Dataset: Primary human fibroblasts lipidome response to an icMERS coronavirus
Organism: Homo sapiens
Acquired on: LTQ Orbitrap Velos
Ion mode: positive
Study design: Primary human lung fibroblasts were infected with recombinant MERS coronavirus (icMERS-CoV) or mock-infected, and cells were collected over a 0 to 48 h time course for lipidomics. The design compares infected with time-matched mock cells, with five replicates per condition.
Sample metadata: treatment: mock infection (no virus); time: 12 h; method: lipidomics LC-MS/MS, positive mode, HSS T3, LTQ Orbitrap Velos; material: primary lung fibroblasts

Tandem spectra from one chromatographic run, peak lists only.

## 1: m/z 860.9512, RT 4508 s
844.062/999
842.926/277
825.886/51
802.824/24
801.869/86
772.847/27
766.769/36
730.901/29
719.935/62
666.901/26
589.803/51
563.685/61
493.745/42
492.550/53
491.556/34
451.659/33
445.505/36
338.697/23

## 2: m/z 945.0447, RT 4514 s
945.052/258
929.383/43
928.081/999
927.185/314
926.584/88
910.146/46
885.842/51
885.009/41
707.879/43
691.003/38
636.819/74
631.794/67
620.840/65
617.773/36
593.114/55
323.373/37
197.189/50
183.216/53

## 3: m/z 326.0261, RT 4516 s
308.366/999
307.313/503
289.272/100
284.228/395
281.323/204
279.213/96
269.240/227
268.290/130
267.028/392
266.145/805
263.748/114
253.798/100
248.235/97
238.092/95
209.219/183
207.074/94
195.180/157
185.084/95

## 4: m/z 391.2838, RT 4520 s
373.321/23
279.104/922
277.861/22
261.012/110
166.993/249
148.931/999
113.018/250
71.033/101

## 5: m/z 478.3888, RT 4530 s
470.560/135
468.183/60
462.313/58
461.551/991
460.535/999
459.554/118
448.952/67
446.261/67
442.367/210
436.302/114
433.453/295
427.690/92
420.507/159
418.286/225
402.427/59
374.427/60
371.287/135
234.265/58

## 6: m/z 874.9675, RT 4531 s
863.788/119
858.051/999
856.994/774
828.942/62
822.289/95
816.859/81
815.797/179
689.794/104
619.022/75
603.646/150
601.423/108
591.762/165
590.869/185
589.764/124
577.690/65
575.628/81
563.798/107
562.829/141

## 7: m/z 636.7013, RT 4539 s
619.810/355
618.818/999
576.712/20
566.775/98
538.703/52
380.438/22
352.399/277
325.389/28
324.403/233

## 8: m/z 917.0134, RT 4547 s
900.079/999
899.162/878
898.247/154
859.697/87
858.948/216
857.809/308
857.009/77
854.877/61
852.139/72
832.740/70
829.077/65
745.124/65
660.892/76
604.861/75
595.021/65
592.717/66
576.781/78
489.524/62

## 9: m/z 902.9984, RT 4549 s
886.183/999
885.196/639
842.928/45
832.133/28
667.133/35
647.956/70
646.938/321
618.934/30
604.907/38
603.691/92
591.959/213
590.939/476
580.779/31
562.775/36
523.801/27

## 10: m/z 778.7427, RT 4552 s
761.810/203
760.621/186
743.897/296
719.589/39
689.858/34
655.796/298
654.894/999
654.183/52
637.699/34
535.717/65
507.540/141
479.494/50
474.452/46
392.422/258
390.449/69
387.321/92
369.433/95
173.119/40

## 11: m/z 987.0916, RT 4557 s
970.050/925
969.241/999
956.612/65
952.292/67
951.083/255
927.286/493
925.836/74
913.802/84
869.786/94
852.770/211
759.744/70
677.970/170
676.970/71
585.941/82
547.655/98
429.651/166
265.249/84
197.176/83

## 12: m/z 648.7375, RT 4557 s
648.919/6
648.736/999
648.516/7
648.422/5
648.368/5
647.725/292

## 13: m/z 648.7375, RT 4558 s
648.896/999
647.927/260

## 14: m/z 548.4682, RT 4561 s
540.042/98
531.607/444
530.669/534
513.574/45
490.486/171
489.405/114
488.426/76
475.506/999
474.427/127
471.306/69
422.517/44
419.486/86
417.232/65
326.247/45
309.255/84
306.190/112
305.137/98
270.321/73

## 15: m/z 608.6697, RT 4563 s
592.449/21
591.800/445
590.829/999
552.468/61
296.363/234

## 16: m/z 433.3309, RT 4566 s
416.320/470
415.369/391
373.455/123
322.887/203
320.985/254
319.006/51
307.174/247
293.137/247
289.227/999
285.289/74
275.120/710
210.911/72
178.985/57
167.081/43
148.995/192
141.045/619
127.088/440
85.098/288

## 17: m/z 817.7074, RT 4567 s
800.709/40
799.807/299
186.078/66
185.020/198
183.984/999

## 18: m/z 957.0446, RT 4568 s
940.919/53
940.196/999
939.086/314
927.122/94
922.247/354
921.065/56
912.072/40
900.832/50
899.265/117
882.158/43
876.344/40
839.063/69
759.326/47
744.117/55
687.885/86
611.871/54
519.635/64
505.504/48

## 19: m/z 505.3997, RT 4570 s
497.097/181
488.487/219
487.518/999
475.477/55
474.860/52
470.515/76
469.663/86
446.893/106
445.770/47
421.372/123
393.396/51
386.379/53
364.336/46
350.402/57
327.266/55
269.148/86
191.205/54
149.182/79

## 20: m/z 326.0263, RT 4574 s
309.251/416
308.287/999
307.349/175
298.363/71
291.191/69
289.710/80
284.127/206
266.999/309
266.049/662
264.240/64
255.269/70
254.248/72
238.082/57
207.063/93
181.151/116
166.164/118
132.125/89
103.050/76

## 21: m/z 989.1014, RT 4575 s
972.110/999
971.360/373
968.851/75
955.261/126
951.144/87
904.133/102
892.105/182
806.681/165
745.666/92
687.747/62
683.860/77
682.654/64
681.830/72
657.607/62
624.801/81
366.926/64
343.248/73
225.197/115

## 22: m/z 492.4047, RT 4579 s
483.937/179
475.341/191
474.453/999
464.397/76
458.109/95
450.315/114
447.445/516
432.485/92
418.684/61
400.770/72
376.430/78
335.354/110
270.296/104
257.196/66
245.156/85
219.254/62
197.168/150
185.122/67

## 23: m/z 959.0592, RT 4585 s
959.060/999
942.053/101
941.049/207
650.716/56
647.726/148
646.722/597
633.704/22
632.704/52
353.397/13
352.393/95
269.185/12

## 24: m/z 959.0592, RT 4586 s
942.262/780
941.188/999
898.811/66
835.738/35
647.847/343
646.797/734
352.419/51

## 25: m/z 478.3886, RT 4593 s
470.037/62
461.446/638
460.397/999
438.872/82
419.467/201
402.449/52
400.724/79
394.300/185
393.203/61
364.450/158
335.414/127
297.288/88
249.278/53
236.110/56
219.130/66
181.146/93
167.101/56
131.083/50

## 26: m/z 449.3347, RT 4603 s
433.355/306
431.512/999
421.428/83
414.145/90
413.442/134
393.392/146
391.284/200
390.248/134
389.085/381
309.334/310
308.157/261
305.382/108
291.189/774
290.217/883
151.095/81
149.054/160
142.120/493
141.062/910

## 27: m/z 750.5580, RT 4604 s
732.891/147
706.321/141
703.961/173
694.541/264
690.482/171
663.890/182
626.658/999
596.843/198
578.920/148
535.729/138
493.743/192
390.367/997
387.382/482
365.450/197
364.351/475
338.776/214
185.026/169
184.118/557

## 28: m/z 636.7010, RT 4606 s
619.741/363
618.763/999
380.443/43
356.430/31
325.387/25

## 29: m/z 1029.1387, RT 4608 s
1012.392/999
1011.456/481
998.519/140
994.116/83
987.093/115
972.370/92
969.861/83
955.081/256
943.856/231
897.927/148
874.632/94
853.085/114
713.068/119
660.639/196
496.093/159
489.935/159
459.727/121
363.120/93

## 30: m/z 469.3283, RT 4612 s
469.327/999
452.969/25
452.920/26
339.393/29
329.172/169
315.690/28
288.339/32
236.188/30
193.926/31
184.074/61
171.004/28
158.084/30
156.988/31
119.947/27
95.096/27

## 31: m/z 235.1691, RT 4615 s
218.131/355
217.278/999
199.164/86
193.137/605
191.018/72
189.228/232
180.113/62
179.180/172
177.079/48
163.117/128
159.039/78
151.076/129
138.057/148
125.158/72
123.050/149
113.135/82
101.020/87
81.071/43

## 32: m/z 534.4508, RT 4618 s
526.129/105
517.556/829
516.742/999
515.944/114
505.074/110
476.386/103
474.693/93
472.699/148
461.339/77
460.445/88
458.400/103
457.450/89
446.766/122
436.300/90
435.446/106
309.151/80
237.264/70
187.181/78

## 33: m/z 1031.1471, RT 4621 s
1014.317/999
1011.954/313
984.772/85
978.346/48
973.289/210
971.943/51
969.941/125
952.351/56
900.091/49
879.849/70
851.704/144
798.107/49
759.698/104
719.680/111
667.622/43
525.685/61
390.808/59
321.223/53

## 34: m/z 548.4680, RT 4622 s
540.064/125
531.524/851
530.515/860
512.447/119
502.940/116
489.231/103
488.499/83
475.515/999
474.871/209
417.137/93
366.425/114
362.361/79
354.360/88
321.345/70
306.325/181
305.214/256
280.105/87
125.124/70

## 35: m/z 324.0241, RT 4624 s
307.244/669
306.293/999
305.322/698
296.214/331
289.322/166
288.342/232
280.185/133
279.310/132
268.167/109
266.308/121
265.007/175
264.148/344
245.186/127
227.229/128
177.945/96
170.111/126
137.017/156
102.936/99

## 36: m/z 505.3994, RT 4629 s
496.995/683
488.365/295
487.475/999
477.361/178
461.375/96
459.787/99
449.261/92
448.402/173
447.358/259
445.472/186
428.302/129
427.406/115
419.822/153
405.381/128
389.285/134
301.311/200
282.692/235
240.206/94

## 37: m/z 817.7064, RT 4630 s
800.898/47
799.821/374
601.435/23
186.074/107
185.044/166
183.982/999

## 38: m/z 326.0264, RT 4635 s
266.989/999
266.005/407
224.979/365
223.979/52
222.994/32

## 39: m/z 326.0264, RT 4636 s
312.171/386
309.341/709
306.687/107
291.261/154
269.200/195
268.037/174
267.135/307
266.246/999
253.224/135
225.260/91
223.277/224
211.185/106
207.236/294
175.185/285
161.166/98
154.072/145
125.120/91
122.084/129

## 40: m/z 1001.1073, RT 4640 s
984.167/503
983.212/999
965.356/200
956.274/189
941.755/181
937.726/120
930.533/70
849.946/75
843.215/88
817.832/77
801.192/77
794.233/66
784.837/123
753.193/111
711.175/96
679.686/88
662.008/136
424.027/72

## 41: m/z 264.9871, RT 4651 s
247.145/908
237.222/48
223.142/109
219.239/187
209.114/139
207.185/116
205.181/122
181.124/103
163.193/64
151.085/128
148.036/59
147.131/105
135.054/84
134.073/293
133.029/800
132.109/999
123.058/44
81.059/75

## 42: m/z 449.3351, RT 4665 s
432.890/71
432.020/140
431.295/999
413.474/98
391.311/197
389.357/225
386.762/75
361.427/93
309.195/383
308.283/95
291.123/882
290.227/494
289.212/219
151.025/84
142.083/220
141.022/489
85.979/88
85.087/147

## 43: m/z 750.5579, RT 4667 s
713.067/67
585.120/56
577.650/120
557.035/60
553.728/58
372.984/54
348.207/57
339.381/93
304.950/54
283.321/75
282.315/125
209.258/53
185.077/200
184.073/999
155.836/53
141.823/64
128.009/57
114.895/52

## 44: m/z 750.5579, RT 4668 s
733.631/264
732.728/670
731.874/277
661.874/173
626.655/999
604.079/220
596.171/164
579.824/565
578.869/264
577.863/590
390.262/512
387.421/375
364.350/352
361.351/269
359.323/316
347.341/163
185.040/361
184.164/371

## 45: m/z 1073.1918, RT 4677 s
1056.412/852
1055.226/999
1037.308/521
993.946/229
989.440/155
940.957/189
870.854/190
853.253/195
847.828/207
825.047/169
819.677/365
799.154/241
756.898/231
750.870/466
623.629/172
410.446/200
394.424/203
279.305/279

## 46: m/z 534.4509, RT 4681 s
525.777/72
517.478/835
516.570/999
505.136/116
500.393/87
499.482/167
490.414/90
488.488/85
477.508/141
476.386/277
475.409/222
474.486/201
473.293/87
452.683/82
439.285/124
419.502/103
366.314/75
184.042/87

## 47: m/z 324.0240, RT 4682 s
264.987/999
264.003/471
222.977/210

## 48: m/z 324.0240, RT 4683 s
307.887/66
307.215/445
306.251/999
305.274/373
296.356/63
289.118/103
288.241/146
282.250/53
280.292/73
279.085/108
275.282/83
265.325/134
264.078/432
225.177/52
189.094/66
177.162/134
153.160/47
125.038/132

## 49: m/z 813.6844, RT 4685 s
795.908/311
778.636/27
776.945/25
755.733/33
754.734/51
753.892/29
734.105/23
728.774/34
673.730/29
647.954/26
184.114/999

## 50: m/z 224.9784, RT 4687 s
208.088/43
207.055/999
197.131/153
189.127/63
184.007/87
183.138/113
178.992/471
165.137/74
151.148/34
147.081/36
125.085/49
124.111/58
123.083/68
115.016/43
112.963/33
110.068/45
97.086/26
80.939/22

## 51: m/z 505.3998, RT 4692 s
488.427/246
487.567/999
477.497/60
470.440/54
469.386/116
449.539/65
446.462/77
445.437/123
438.830/88
429.495/119
423.106/51
419.920/59
413.446/71
395.452/52
321.275/54
307.328/116
297.323/65
197.103/61

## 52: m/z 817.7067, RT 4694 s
799.868/218
774.331/20
757.813/29
186.017/59
185.026/210
184.020/999

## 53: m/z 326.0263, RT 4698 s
309.227/365
308.163/999
307.314/164
284.302/174
269.269/169
268.105/160
267.095/186
266.065/785
252.201/54
251.226/112
247.250/52
245.283/67
224.196/98
211.207/68
183.103/150
171.201/68
170.109/74
109.058/58

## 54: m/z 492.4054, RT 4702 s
477.414/82
475.408/536
474.419/999
448.438/174
447.389/979
439.522/110
434.219/197
432.397/350
426.829/83
420.418/138
415.296/77
409.680/106
391.441/101
320.368/72
297.269/78
270.253/89
256.312/96
180.071/66

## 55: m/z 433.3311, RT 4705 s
416.402/269
415.445/581
375.280/164
373.142/183
323.051/200
321.017/273
315.216/80
307.271/241
293.214/313
289.113/710
275.079/999
235.248/100
211.098/121
149.003/226
141.101/786
127.029/652
99.077/225
84.989/410

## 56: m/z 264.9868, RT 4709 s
264.987/668
247.972/27
224.979/308
223.978/687
222.977/999
221.993/87
207.003/32
133.141/21

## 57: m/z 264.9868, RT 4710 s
248.210/172
247.289/999
229.251/117
223.241/146
221.097/159
219.175/191
207.174/144
205.077/72
176.975/111
167.041/109
152.019/97
151.095/74
137.129/72
134.065/168
133.117/698
132.048/678
127.098/109
123.103/120

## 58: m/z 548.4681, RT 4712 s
540.097/83
539.476/70
531.403/417
530.516/481
512.564/73
490.266/222
489.403/259
488.269/126
479.957/79
475.333/999
461.541/75
419.509/145
417.349/68
380.224/82
306.189/197
305.191/245
294.265/55
185.028/73

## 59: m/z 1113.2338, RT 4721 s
1096.514/630
1095.695/999
1094.518/150
1072.127/193
1061.426/208
1053.058/301
1051.166/447
1040.104/162
964.701/137
927.191/211
920.184/185
873.027/306
839.874/142
788.514/258
764.250/175
612.588/355
502.332/128
237.008/130

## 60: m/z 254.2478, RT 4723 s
238.206/305
237.113/330
236.140/999
226.188/139
217.963/132
212.099/249
208.091/101
197.979/139
196.154/229
194.142/168
190.077/105
182.006/210
177.175/184
175.228/125
163.096/140
137.161/196
135.130/145
100.136/251

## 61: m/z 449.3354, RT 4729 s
432.481/231
431.431/999
403.412/204
391.300/251
390.395/159
389.286/198
333.253/138
309.196/241
308.350/227
291.203/828
290.099/615
149.057/239
143.141/170
142.007/435
141.074/502
100.054/135
86.111/158
85.085/292

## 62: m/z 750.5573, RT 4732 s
742.277/49
733.907/50
732.947/73
707.643/111
697.814/65
691.973/80
690.963/124
653.716/53
626.806/178
596.876/887
595.866/999
594.879/114
443.331/48
408.318/104
390.419/212
364.347/361
361.271/150
184.095/183

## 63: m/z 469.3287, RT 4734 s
460.695/341
452.486/999
451.475/550
448.278/63
440.370/56
433.510/77
430.465/579
428.115/55
427.387/165
411.317/161
410.335/270
409.386/556
395.389/73
391.284/46
330.297/57
329.296/279
269.248/65
239.090/58

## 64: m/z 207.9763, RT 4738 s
207.976/999
193.796/20
190.158/40
166.944/24
166.161/15
166.087/52
148.113/19
115.971/13

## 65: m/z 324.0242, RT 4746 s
264.987/999
264.003/459
222.977/200

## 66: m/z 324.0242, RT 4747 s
307.227/345
306.332/999
305.301/298
277.932/165
268.218/59
266.190/157
265.057/209
264.129/436
245.249/60
228.182/91
219.083/80
200.998/55
199.123/63
180.114/66
179.094/242
178.215/75
164.162/70
123.139/70

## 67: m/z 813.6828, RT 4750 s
796.923/25
795.943/301
777.982/53
755.745/59
754.680/145
753.654/96
752.793/36
729.146/32
728.324/44
700.775/21
556.623/26
531.600/20
184.030/999

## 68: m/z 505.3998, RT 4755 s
497.077/460
488.490/125
487.419/999
477.445/77
469.715/141
459.465/87
458.042/67
449.494/53
447.409/252
445.357/93
431.409/132
419.756/45
403.255/144
320.179/59
319.234/46
227.028/82
221.240/47
179.152/80

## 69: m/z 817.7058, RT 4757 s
800.583/55
799.756/273
775.604/25
756.872/25
732.714/32
686.141/20
636.235/33
589.186/29
569.542/38
186.045/87
185.023/327
184.033/999

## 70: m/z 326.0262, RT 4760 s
266.989/999
266.005/406
248.974/20
224.979/318
223.978/44
222.994/29

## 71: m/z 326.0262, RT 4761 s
309.335/486
308.217/874
291.198/179
290.309/188
284.177/176
282.111/97
279.252/119
268.190/217
267.107/507
266.095/999
253.320/141
249.169/86
242.091/86
239.283/132
196.238/121
194.224/87
183.149/216
160.097/87

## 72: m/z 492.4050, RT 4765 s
483.231/340
474.528/999
470.144/100
464.474/261
457.331/242
447.397/866
445.455/208
434.367/122
433.329/136
432.332/150
431.498/164
405.220/94
392.910/96
379.411/159
334.299/91
310.341/121
304.278/122
123.155/107

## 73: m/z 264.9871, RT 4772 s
264.987/677
224.979/283
223.978/714
222.977/999
221.993/72
207.003/48
181.024/27
133.141/25

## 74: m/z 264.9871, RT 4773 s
248.164/125
247.267/999
229.233/158
223.200/174
222.208/39
217.201/50
207.162/122
205.018/74
203.228/101
187.065/61
177.119/200
148.956/93
145.133/40
137.099/46
134.159/123
133.136/722
132.147/531
81.019/78
